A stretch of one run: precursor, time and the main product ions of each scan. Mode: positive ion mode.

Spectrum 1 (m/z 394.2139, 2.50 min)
102.9987 341
147.0740 158
150.0258 439
181.0397 597
187.1309 158
212.9041 341
218.0836 500
229.0448 97
231.0158 158
234.9982 634
249.9295 609
266.7911 244
272.1650 475
279.0267 524
284.1695 463
315.0437 353
333.0796 341
336.9515 463
338.2020 536
345.1322 414
379.1497 634
391.0723 134
392.2696 792
394.2110 999

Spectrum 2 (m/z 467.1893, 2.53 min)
150.9340 67
153.1671 64
181.0424 71
192.1736 27
197.0234 96
207.0675 32
209.0884 69
209.1115 71
211.0903 55
257.9079 47
267.1228 67
293.1767 62
296.0974 30
312.9209 62
318.0604 64
322.4015 52
325.1480 54
338.0264 64
346.0682 79
349.3077 32
359.1241 40
371.0482 111
381.4666 57
418.9100 57
447.1659 65
453.1276 64
464.1833 94
467.1888 999

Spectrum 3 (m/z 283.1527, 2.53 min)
105.0651 89
106.0691 127
107.0840 122
170.0589 103
173.0067 100
180.1384 144
184.0511 160
186.1006 84
189.0907 95
197.9715 154
205.0592 176
209.1460 87
216.1103 114
221.0784 135
224.1351 116
227.0628 89
237.0069 144
240.1267 138
241.0589 116
242.0735 103
245.8844 114
251.0844 217
259.0757 235
264.2391 127
265.1349 92
273.0818 138
281.1341 347
283.1518 999

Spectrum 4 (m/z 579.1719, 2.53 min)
139.0413 244
147.0499 285
173.1115 215
195.0951 302
220.1014 290
232.9071 232
238.0681 267
250.0019 209
265.1489 290
267.1683 244
277.0424 250
299.0187 279
325.1122 250
358.6718 314
369.1493 238
399.1508 360
427.1004 290
454.1321 209
459.1374 273
467.2019 238
468.2004 221
487.1366 285
487.9061 250
493.3759 308
528.0268 244
568.2615 221
576.6653 256
579.1641 999

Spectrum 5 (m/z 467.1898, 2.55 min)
131.0017 73
165.0001 65
184.9486 82
193.0160 71
200.1194 56
210.1027 53
239.0456 60
244.2023 56
246.0874 71
249.1123 53
273.0391 55
279.0501 65
281.0716 76
283.1641 68
291.0884 55
331.1182 63
344.1349 48
355.0666 74
374.2253 73
374.6566 102
381.2374 48
406.1701 87
407.0529 44
419.1138 84
421.2718 68
428.1989 42
449.3865 100
467.1865 999

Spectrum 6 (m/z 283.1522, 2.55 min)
98.9703 142
111.0768 136
115.0678 114
117.0100 130
126.9696 136
139.1094 139
146.0453 161
151.1053 120
182.0667 149
192.0412 120
193.9322 139
199.1072 152
201.1172 149
205.0621 209
222.1108 107
227.0735 168
239.0579 123
240.0158 107
242.0704 104
247.1374 158
251.0847 307
252.0894 155
259.0726 158
265.1365 212
267.1619 117
281.1328 218
281.1604 107
283.1500 999

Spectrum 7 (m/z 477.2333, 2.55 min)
124.0423 73
150.0332 73
150.0698 73
167.1416 71
209.1144 70
247.1280 48
260.1179 60
265.0809 76
282.1202 45
287.0856 63
293.1632 71
329.1507 61
346.3201 40
364.2145 65
380.6820 75
385.1017 78
406.9445 101
413.2231 48
416.3724 57
430.1736 71
431.7063 71
433.8508 47
440.9846 50
443.1352 47
463.1760 90
471.2888 42
475.2457 58
477.2324 999

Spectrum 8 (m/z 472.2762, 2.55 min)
123.0403 333
155.0794 408
217.1121 458
225.0925 391
238.8795 258
279.0867 350
283.1339 250
288.0305 308
304.8176 366
322.1623 325
331.1685 300
339.0518 250
342.0742 283
367.1257 266
370.0868 425
383.0970 291
396.1023 308
413.1099 583
413.2798 366
418.9631 433
453.0981 275
455.2479 999
456.2447 649
457.2547 241
467.2279 308
470.0022 383
470.1100 458
470.2369 350

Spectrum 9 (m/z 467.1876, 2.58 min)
153.1203 235
157.1132 189
195.1201 180
196.9535 226
215.9114 207
217.1354 262
232.0696 198
266.1414 230
287.1664 198
292.0839 184
299.9554 207
307.1184 198
308.0852 198
335.1639 207
337.0356 239
355.1677 161
379.0799 216
384.7228 216
397.1286 230
407.1089 193
408.2501 226
413.7086 249
419.2277 152
423.2467 198
426.0682 166
443.5373 216
450.2599 276
467.1929 999

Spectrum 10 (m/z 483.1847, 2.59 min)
121.0571 65
121.0943 72
137.0559 109
151.0733 69
161.0590 77
183.0884 61
187.0383 61
187.1335 65
229.0809 97
238.2399 70
252.0702 65
265.0613 85
285.0759 59
287.1224 69
298.1245 75
341.1030 89
351.0839 70
365.0274 70
377.1179 99
386.2231 72
387.0213 70
433.1336 59
453.0765 64
467.0984 70
475.4189 57
480.5223 72
481.2336 59
483.1829 999

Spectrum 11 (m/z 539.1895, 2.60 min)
148.8143 221
153.0513 201
173.9975 258
176.2096 196
183.1100 221
207.0645 211
266.1056 206
267.1584 206
271.0891 185
279.1230 252
283.1437 190
295.0537 268
306.1321 273
316.0829 211
320.1150 227
340.1297 247
345.1357 201
346.0643 216
378.0421 258
389.8688 190
391.1154 216
428.0750 263
473.1219 211
480.5048 206
497.1889 190
507.4876 196
533.4088 350
539.1929 999

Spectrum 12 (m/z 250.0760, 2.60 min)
133.0482 455
142.9949 287
184.0591 544
190.0112 99
191.0798 218
191.1061 534
194.0374 415
203.0663 514
204.0771 317
210.1140 495
218.0307 574
231.1367 415
235.0470 346
250.0798 999

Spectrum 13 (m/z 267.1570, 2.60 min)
91.9165 171
115.0165 211
159.0122 216
159.0799 241
174.8043 251
232.8857 221
251.1895 211
251.2242 120
265.1072 201
265.1433 291
267.1549 999

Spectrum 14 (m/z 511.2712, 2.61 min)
99.0423 249
147.0426 226
151.0782 262
167.0695 208
168.0707 212
255.1157 199
264.1581 185
311.0929 176
315.9626 199
335.1165 199
357.0603 194
360.1316 181
372.1145 185
374.3482 181
380.1887 190
382.7229 262
411.2793 185
412.9882 190
421.2837 181
434.1324 181
447.6876 185
459.5508 185
468.6739 240
479.1535 194
491.2915 199
493.1901 176
502.7243 185
511.2695 999

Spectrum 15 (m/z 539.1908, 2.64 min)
161.1350 189
175.0455 193
207.0992 160
227.0676 181
238.1052 169
249.1376 181
252.0422 267
257.0524 238
267.1556 160
293.1361 173
295.1499 193
303.1212 210
305.1480 197
307.1102 189
315.1218 164
329.0716 189
330.1519 181
343.1169 164
362.7579 173
368.1257 201
376.1491 226
439.0688 164
449.9227 164
489.4787 193
498.0776 169
519.1660 247
537.2299 238
539.1890 999

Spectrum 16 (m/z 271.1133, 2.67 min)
100.9830 145
113.9519 153
116.0198 182
118.1214 170
197.8373 91
198.9249 37
200.0632 182
220.0987 178
227.1456 149
253.1175 112
269.1137 178
269.1265 158
271.1137 999

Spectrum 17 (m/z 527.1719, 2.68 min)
137.0489 599
151.0418 599
188.0988 549
192.1075 487
213.1367 487
226.0880 649
234.0659 387
242.0304 475
242.0830 362
255.0589 475
271.1321 524
273.0656 362
281.1252 425
283.1486 999
302.1068 450
313.0797 662
317.1277 425
317.1505 562
319.1513 450
327.1790 387
333.0400 375
367.1870 599
404.9480 425
457.1699 500
493.2748 400
497.2740 549
525.2917 687
527.1736 974

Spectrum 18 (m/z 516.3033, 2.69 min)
133.0799 99
159.0699 101
160.1712 142
177.1086 133
199.0902 95
203.0380 92
209.0136 97
239.1501 129
243.0901 88
259.1237 101
276.1487 115
297.2387 117
336.1191 99
341.1435 124
349.1880 104
367.1179 101
385.1562 120
393.2053 106
394.2309 113
442.7706 92
455.2608 108
490.2380 108
499.2743 999
500.2795 656
502.2962 92
512.7916 124
513.7744 140
516.2972 295

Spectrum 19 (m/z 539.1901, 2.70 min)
129.1043 281
130.1239 233
138.0340 269
151.0375 532
181.0439 263
182.0452 233
208.0824 227
221.0413 263
267.2593 227
280.1314 209
293.1119 203
297.1529 245
325.1803 287
327.1210 293
337.1305 221
347.4059 311
354.0996 245
363.8612 281
375.1416 281
387.0919 209
390.1873 215
419.2318 281
453.9539 263
492.2228 215
507.5056 221
525.5967 329
537.3090 299
539.1866 999

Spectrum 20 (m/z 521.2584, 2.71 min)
104.0842 122
133.0849 114
156.9112 87
160.9479 92
176.0749 105
177.1095 117
179.9888 100
186.2254 87
205.0820 97
250.1026 92
251.1328 107
259.1526 95
263.0983 95
283.1438 85
301.1284 105
339.1945 124
361.1218 102
369.1721 141
407.2575 124
460.2850 87
463.0130 95
472.1486 112
478.4482 87
481.2032 126
502.2962 97
518.3403 148
519.1690 95
521.2572 999

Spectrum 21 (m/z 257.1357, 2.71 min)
97.0599 73
99.0404 64
127.0750 90
131.0039 116
161.0514 92
163.0731 49
172.0682 65
188.1750 86
192.1266 120
194.7922 86
197.0757 187
199.9588 90
201.1143 47
210.0910 82
214.1342 58
234.0321 64
239.0793 82
239.1778 86
240.1112 36
255.1348 60
255.2556 67
257.1352 999

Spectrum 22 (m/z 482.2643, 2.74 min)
161.0265 318
169.0457 268
184.0781 398
205.0869 659
217.1032 253
227.0613 239
267.1488 275
286.1253 290
286.1522 333
289.0783 377
291.0679 224
293.7392 369
296.0905 261
301.6847 290
303.1099 224
308.7597 297
310.0829 362
311.0965 246
336.1885 333
365.0732 318
372.1070 398
381.2256 232
381.6881 311
394.9939 369
399.1458 456
443.0638 261
463.1073 239
482.2656 999

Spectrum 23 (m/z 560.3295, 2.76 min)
107.0861 131
120.0825 146
153.0834 110
175.0940 105
181.0494 299
181.1043 167
182.0452 151
199.0581 105
203.9351 146
206.0150 112
206.0550 172
208.2490 117
221.1449 179
244.1245 110
258.0486 110
261.1288 105
300.1519 120
305.1540 160
414.2674 122
422.4529 115
428.2152 105
455.2567 136
499.2681 134
499.3036 105
523.2772 131
543.2992 999
544.2917 356
560.3350 483

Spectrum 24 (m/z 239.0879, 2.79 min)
104.0841 137
115.0591 93
126.0473 118
129.0658 83
129.0816 42
133.0619 103
137.0933 95
157.0632 76
159.0711 135
164.9770 91
169.0611 59
173.0511 105
174.0605 86
181.0797 86
189.0331 95
189.0846 105
197.1098 93
198.9750 78
199.0621 100
200.1023 71
200.8744 66
201.0916 76
217.0737 118
219.0999 230
221.8111 69
237.1047 108
237.1500 154
239.0861 999

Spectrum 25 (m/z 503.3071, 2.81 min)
133.0827 999
161.1093 301
171.9975 270
177.1091 825
178.1112 293
219.1220 341
221.1347 611
237.1076 238
265.1623 571
268.9600 262
300.0584 285
307.1110 246
309.2070 325
321.1659 278
324.1579 507
339.2307 238
372.0220 301
397.2232 325
407.1445 349
415.9372 285
417.1516 357
454.2417 349
459.2751 365
460.2902 333
468.0791 262
485.3017 301
501.2228 373
501.2682 373

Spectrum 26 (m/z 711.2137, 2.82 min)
189.0876 300
195.0753 315
230.8854 330
301.0796 323
313.1845 293
321.0553 353
343.1713 466
354.1066 330
369.2252 466
373.1167 300
426.1662 300
434.1360 443
443.1721 421
515.5480 338
529.0142 300
548.7485 353
557.0684 323
572.5905 308
599.1977 300
618.1188 458
633.1411 285
644.1144 278
649.9306 353
677.0095 338
684.1168 285
689.3056 293
700.5688 270
711.2123 999

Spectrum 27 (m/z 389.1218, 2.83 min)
141.1658 308
149.0182 223
154.0697 223
155.9702 314
174.0315 217
187.0844 268
189.0986 280
192.0378 223
199.0030 200
205.0533 217
221.0736 234
231.0790 217
239.0206 205
254.0835 263
305.8430 223
311.2226 240
319.1115 308
324.3515 194
331.2332 240
331.7839 205
336.1699 228
346.1789 251
365.2592 297
373.2168 228
373.2591 314
381.9716 337
387.2100 217
389.1176 999

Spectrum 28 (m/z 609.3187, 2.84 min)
131.0516 844
161.0513 930
175.1912 723
251.1041 758
265.1129 809
267.1452 741
269.9662 999
276.0757 861
279.1303 689
283.1536 741
307.1216 741
321.0911 672
321.1267 965
349.1622 723
351.1620 792
352.1920 896
355.1298 826
355.1673 672
377.0867 689
417.0095 809
435.9792 655
441.1427 758
453.1864 672
454.2291 689
485.0213 706
534.1118 741
549.1171 930
607.2086 706

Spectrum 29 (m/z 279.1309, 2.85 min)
103.0553 62
109.9887 55
111.0777 65
124.0334 48
131.0723 79
143.1068 92
148.0434 48
151.0435 98
152.0301 76
157.0484 70
162.0151 51
164.9821 56
169.0555 196
184.0267 64
184.1105 51
191.0798 52
212.0426 68
221.1123 55
222.0869 52
223.9801 59
231.1791 56
237.1171 61
239.0424 51
257.0648 82
262.0983 67
263.0919 49
277.0987 56
279.1284 999

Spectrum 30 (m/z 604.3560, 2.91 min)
110.9026 135
111.0431 137
131.0654 102
177.1091 99
195.1200 99
197.0177 102
221.1359 142
238.1201 107
249.1089 107
273.0586 132
279.0963 109
287.1412 112
289.1424 125
307.1426 109
336.0716 104
413.0731 107
479.1360 140
481.2576 135
499.3122 104
519.1361 127
543.3156 158
547.3281 211
549.1733 140
571.3060 132
587.3313 999
588.3282 346
601.2068 102
604.3482 422

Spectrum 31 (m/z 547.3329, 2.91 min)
109.1200 371
133.0841 851
134.0905 364
153.0488 257
175.1028 398
177.1108 783
179.0369 338
179.1114 317
199.0508 277
217.0649 243
219.1369 358
221.1348 493
283.1504 304
284.1565 324
309.1922 358
323.0412 317
327.1964 263
336.9550 290
358.1779 371
365.0616 250
398.9388 270
427.1243 277
458.2292 243
482.7190 364
503.3044 432
508.9590 263
545.1921 736
547.3385 999

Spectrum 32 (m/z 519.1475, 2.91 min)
111.0871 107
151.0342 161
167.0694 127
181.0503 117
205.1218 124
227.1002 134
233.0315 141
238.9838 121
240.1358 131
263.0901 158
264.2163 107
274.0427 124
293.1697 171
294.1382 148
310.0863 144
334.1444 124
337.1048 104
358.1440 131
381.0933 144
398.0410 97
402.1529 124
435.0367 154
439.6938 201
481.1462 164
492.7879 121
502.0997 148
507.7430 174
519.1486 999

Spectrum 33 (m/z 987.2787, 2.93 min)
221.0500 195
250.1244 156
263.8443 130
301.9886 133
307.0937 124
343.1199 117
344.1122 140
354.1892 166
408.1935 143
429.1624 114
448.1338 153
501.1770 130
505.1283 999
506.1323 293
506.2194 140
507.1382 179
507.1990 290
577.2192 127
606.2438 146
608.1801 150
732.9551 133
780.1881 176
799.7587 120
825.2331 130
859.6218 150
866.7079 114
878.1414 117
985.2728 127

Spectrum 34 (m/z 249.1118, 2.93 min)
106.0629 155
121.0220 131
125.0549 131
128.0594 145
129.0680 152
131.0471 162
134.9972 113
137.0909 194
147.0425 127
156.0622 120
157.0582 138
159.0723 159
162.1036 159
170.0691 162
177.0453 141
177.0876 138
179.0608 141
189.0522 117
194.1232 180
203.0435 184
204.0657 169
204.0856 102
219.0897 81
221.0796 102
221.1151 141
232.1361 127
233.0982 102
249.1098 999

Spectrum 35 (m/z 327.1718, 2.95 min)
99.0384 266
133.0850 366
143.1116 400
166.0909 400
182.2359 286
199.0566 413
208.1023 340
209.1028 306
210.1199 266
219.1194 253
230.1093 340
235.1295 333
241.1084 346
252.1245 999
257.1638 353
257.2819 260
259.1686 326
265.1716 333
277.1782 300
286.2742 253
293.1188 266
305.1493 513
307.1429 413
311.2221 293
316.1801 360
316.6707 340
325.1653 473
325.2198 280

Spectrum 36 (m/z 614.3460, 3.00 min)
91.9107 281
113.0591 197
131.0836 286
149.0961 263
177.1142 192
181.0476 188
184.9836 183
223.0844 197
235.0866 192
249.0555 216
280.0280 225
327.1640 178
339.1211 206
361.0423 206
369.2332 249
383.2330 183
417.1682 216
419.5005 192
478.0519 183
492.0592 192
507.6130 258
532.7562 291
534.6319 324
548.2224 206
583.2258 188
593.3717 192
612.6545 197
614.3468 999

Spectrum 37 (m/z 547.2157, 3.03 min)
158.0875 77
207.1161 85
224.7909 97
227.1243 81
228.1331 77
249.0744 93
260.0952 79
267.1568 77
283.0969 97
284.0822 89
306.1774 95
309.1304 89
319.1224 89
328.1692 87
339.1798 81
349.1402 91
376.9981 73
421.7414 79
443.1642 71
459.1443 71
464.1870 97
473.1176 81
528.1135 75
541.8370 95
544.2180 75
544.7086 104
545.3235 79
547.2136 999

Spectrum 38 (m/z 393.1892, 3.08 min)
111.0767 137
133.0863 196
137.0538 123
149.1350 160
162.0607 123
208.1062 210
209.0596 180
217.1002 143
227.1903 133
230.1095 210
233.9621 146
249.0651 140
263.1436 160
282.0833 137
285.1331 170
285.1600 176
321.0379 156
322.0835 156
327.1246 150
338.1910 127
371.0980 173
371.7073 140
377.1992 130
382.2171 146
382.7269 137
387.2094 140
391.2092 133
393.1868 999

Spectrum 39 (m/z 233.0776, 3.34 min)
86.1226 11
104.9183 67
113.9603 88
115.9489 66
132.9518 67
151.0660 82
154.9777 82
161.0867 86
164.0657 64
171.9769 64
198.1254 103
200.0939 71
205.0506 88
217.0884 52
217.1090 96
233.0776 999

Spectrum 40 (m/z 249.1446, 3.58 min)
159.9522 242
169.1155 235
189.1180 255
205.1589 185
226.1057 286
227.0943 344
229.0900 293
229.7742 337
247.2624 216
249.1419 999

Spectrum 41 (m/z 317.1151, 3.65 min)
101.9010 239
107.0512 239
124.9839 197
127.0751 202
134.9974 211
158.9873 206
176.0289 220
182.9917 342
185.0326 244
205.0023 113
216.9773 127
217.0535 164
231.0666 225
231.1369 225
235.0594 145
252.0894 188
259.1271 169
275.0686 192
282.0969 277
291.0341 183
299.1978 169
301.1525 192
315.1782 267
315.2207 230
317.1151 999

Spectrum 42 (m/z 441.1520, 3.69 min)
95.0840 40
123.0384 50
160.0505 40
161.1754 44
189.0443 53
205.1193 42
215.0732 47
232.1244 49
245.0459 58
257.0045 41
260.1694 52
290.1183 40
303.1240 41
312.1051 45
319.0731 40
320.6783 50
341.0814 51
366.9315 52
379.1617 41
399.1700 42
401.1087 53
407.2058 42
416.1493 41
421.6970 40
437.6813 40
438.7478 70
439.2613 68
441.1531 999

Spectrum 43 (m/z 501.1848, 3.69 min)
94.0409 85
97.0267 68
105.0673 66
115.0529 66
136.0748 62
137.0516 60
163.0733 69
194.0685 60
236.1011 60
243.1369 75
277.1884 78
313.0374 66
315.0865 59
319.1726 60
321.1382 75
343.1489 72
365.1839 80
373.1388 70
387.1276 60
429.1550 63
431.7025 63
441.1507 999
441.7416 59
442.1524 266
443.1608 103
447.1411 63
465.2301 68
471.5569 75

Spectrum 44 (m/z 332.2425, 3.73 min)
107.0437 229
122.0775 127
133.0575 109
141.0644 172
168.0588 91
179.0504 176
185.0569 208
186.0844 148
194.1152 116
207.1077 172
209.0742 67
212.9740 137
215.1519 84
233.1472 130
239.2395 141
249.1123 130
255.1604 127
261.0560 172
273.1707 158
276.1257 162
281.1718 148
283.0201 81
289.2172 39
300.1865 102
317.1137 91
318.1067 113
326.3083 155
332.2401 999

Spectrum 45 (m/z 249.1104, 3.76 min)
107.0819 300
121.0045 349
127.9154 260
138.9779 300
176.1013 374
181.0450 414
188.0194 414
189.0140 276
207.1361 390
210.0938 439
218.0953 398
223.2331 292
228.1060 325
229.0990 276
232.0725 552
233.1531 422
234.0321 374
238.0710 382
249.1076 999

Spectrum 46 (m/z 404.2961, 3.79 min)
106.0342 292
126.0674 400
144.0964 323
158.9017 315
161.0513 346
168.1050 469
191.0027 323
195.9464 461
251.0537 238
251.1263 353
261.0653 230
272.9664 284
291.1491 215
299.1836 338
319.1187 384
324.9289 292
349.2367 277
356.2446 330
364.6738 230
365.1908 338
366.1498 315
367.2130 330
367.2397 353
368.2281 261
375.1648 392
389.2013 338
402.2726 292
404.3002 999

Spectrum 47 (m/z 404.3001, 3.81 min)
133.0850 548
144.9602 693
178.0558 467
194.1262 725
233.0833 483
235.0959 822
236.0550 628
240.0866 758
243.1149 612
257.0999 741
263.1501 660
270.2511 693
277.0457 532
282.0834 677
301.1043 774
304.0952 806
308.1586 758
327.0815 483
331.1865 838
342.1036 999
359.1430 532
369.2143 500
384.2625 758
385.0665 548
392.2775 999
402.2626 564
402.2878 838
404.2987 596

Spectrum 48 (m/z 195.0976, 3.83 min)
101.0690 107
107.0492 130
107.0832 125
113.1017 90
128.1543 32
133.1081 98
142.9951 78
145.0251 117
151.1078 117
160.0455 110
161.0567 88
163.0403 46
170.9738 88
176.1570 71
185.0814 120
193.0770 107
195.0968 999

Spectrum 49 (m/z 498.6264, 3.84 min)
121.0923 394
123.0404 350
133.0828 333
143.1094 333
208.0339 464
219.0666 359
266.8109 438
287.1768 999
303.1766 315
305.1793 377
315.1572 421
328.0868 447
335.2081 517
340.1779 324
345.2177 421
347.0466 333
403.0681 350
405.1483 464
411.1670 412
440.0577 324
455.1425 403
461.1271 403
464.1705 350
467.1078 561
476.1446 377
478.2660 342
495.1241 342
496.2140 333

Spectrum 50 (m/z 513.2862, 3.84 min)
99.0346 400
141.0858 400
153.0515 390
173.1247 390
177.1115 418
179.1091 390
183.1049 518
199.1235 563
219.7771 509
221.1355 999
230.1608 545
232.1275 400
254.1349 490
287.1768 481
288.0037 390
331.1832 518
342.8184 445
347.1282 400
350.1156 490
356.0425 390
469.2605 590
479.2458 400
496.9546 454
506.3015 418
510.2942 454
511.2072 400
511.6129 826
513.2861 509

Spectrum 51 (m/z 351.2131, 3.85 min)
110.0034 60
115.1276 54
138.9217 48
139.0719 57
211.1329 67
218.1779 44
223.0105 73
225.1046 55
237.8258 38
247.1282 53
253.1428 38
255.2082 61
274.0398 9
291.1836 30
299.1497 41
313.1043 38
319.1725 16
327.1573 50
330.0577 40
330.6980 67
331.2157 60
333.2046 70
335.1971 47
349.1954 175
351.2139 999

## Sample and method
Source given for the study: Homo sapiens
Acquired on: maXis
Preparation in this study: Moist swabs (50% ethanol), extracted in ethanol-water (1:1); reverse-phase C18 LC, ESI positive, Bruker maXis Impact MS/MS.
Project: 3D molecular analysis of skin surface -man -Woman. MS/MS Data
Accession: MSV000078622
